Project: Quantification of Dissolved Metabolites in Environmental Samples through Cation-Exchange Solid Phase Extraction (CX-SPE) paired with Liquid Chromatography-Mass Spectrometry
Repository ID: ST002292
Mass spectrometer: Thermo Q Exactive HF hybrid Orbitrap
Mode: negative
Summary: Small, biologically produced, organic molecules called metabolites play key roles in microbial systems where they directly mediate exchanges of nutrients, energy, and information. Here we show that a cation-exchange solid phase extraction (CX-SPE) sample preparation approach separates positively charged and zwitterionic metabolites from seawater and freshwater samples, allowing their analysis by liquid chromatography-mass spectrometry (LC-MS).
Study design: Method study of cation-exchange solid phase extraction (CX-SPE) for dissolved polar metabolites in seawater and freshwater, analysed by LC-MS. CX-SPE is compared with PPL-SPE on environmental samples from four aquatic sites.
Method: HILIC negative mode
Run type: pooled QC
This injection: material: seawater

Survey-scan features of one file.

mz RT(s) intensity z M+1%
121.043 760 6.7e6 1 5
117.018 760 4.4e6 1 5
77.053 760 6.1e5 - -
73.028 761 4.4e5 - -
171.015 762 6.4e5 - -
100.984 763 5.2e5 - -
100.984 769 4.6e5 - -
96.959 769 3.8e5 - -
96.976 772 5.7e5 - -
96.959 779 4.0e5 - -
121.051 788 5.2e5 - -
103.003 791 5.6e5 - -
91.029 793 8.5e5 - -
96.976 798 5.5e5 - -
133.013 804 2.1e6 1 4
61.987 804 1.7e6 - -
122.967 814 3.4e5 - -
162.959 817 4.1e5 - -
228.932 818 4.3e5 - -
96.976 823 5.1e5 - -
61.987 825 1.8e6 - -
200.986 826 3.8e5 1 8
100.985 837 5.3e5 - -
122.035 841 3.5e5 - -
135.944 850 5.3e5 - -
222.968 852 4.5e5 1 8
100.490 853 3.4e5 - -
200.986 854 2.1e7 1 7
99.988 854 4.7e6 1 1
155.988 854 2.3e6 1 7
61.017 854 3.7e5 - -
80.964 859 6.7e5 - -
61.001 866 3.4e5 - -
91.029 874 9.1e5 - -
136.051 874 5.1e5 - -
105.045 874 4.9e5 - -
122.035 874 4.1e5 - -
88.987 880 3.1e6 1 2
138.970 884 1.1e7 1 2
79.956 884 1.2e6 - -
252.915 885 5.9e5 - -
61.001 885 5.6e5 - -
118.941 888 3.4e6 - -
97.958 888 1.0e6 - -
61.996 888 4.2e5 - -
96.959 889 1.2e8 1 0
194.927 889 2.0e7 1 0
216.909 890 1.5e6 - -
61.995 891 5.4e6 - -
61.987 891 1.4e6 - -
174.937 892 1.6e6 - -
252.915 894 1.2e6 - -
216.981 894 8.8e5 1 10
96.976 894 4.4e5 - -
270.926 894 3.8e5 - -
135.944 904 3.6e5 - -
172.957 906 1.2e6 - -
154.947 909 5.7e5 - -
61.987 916 1.6e6 - -
122.035 925 4.0e5 - -
173.009 935 1.1e6 1 6
129.018 935 4.0e5 - -
122.035 936 3.4e5 - -
105.045 939 3.7e5 - -
136.051 944 3.9e5 - -
96.976 944 3.7e5 - -
122.035 944 3.5e5 - -
194.905 964 1.4e6 - -
105.045 964 4.6e5 - -
116.927 965 2.5e6 - -
91.029 969 1.1e6 - -
92.024 969 6.4e5 - -
122.035 969 4.8e5 - -
105.045 981 4.7e5 - -
122.035 981 4.4e5 1 6
61.987 994 1.2e6 - -
91.029 999 1.0e6 - -
136.051 999 5.9e5 - -
121.051 999 5.5e5 - -
130.040 999 4.7e5 - -
123.055 999 3.6e5 - -
107.024 999 3.4e5 - -
107.043 999 3.4e5 - -
61.987 1013 1.3e6 - -
61.987 1020 1.3e6 - -
120.056 1054 7.5e5 - -
122.035 1054 7.5e5 1 5
105.045 1054 7.3e5 - -
66.009 1054 5.4e5 - -
123.055 1054 5.0e5 - -
124.051 1054 4.4e5 - -
61.987 1055 1.3e6 - -
124.051 1060 3.5e5 - -
61.001 1067 4.2e5 - -
124.051 1088 3.4e5 - -
100.985 1113 5.2e5 - -
61.001 1114 3.5e5 - -
61.987 1117 1.2e6 - -
107.024 1120 4.9e5 - -
80.964 1126 5.8e5 - -
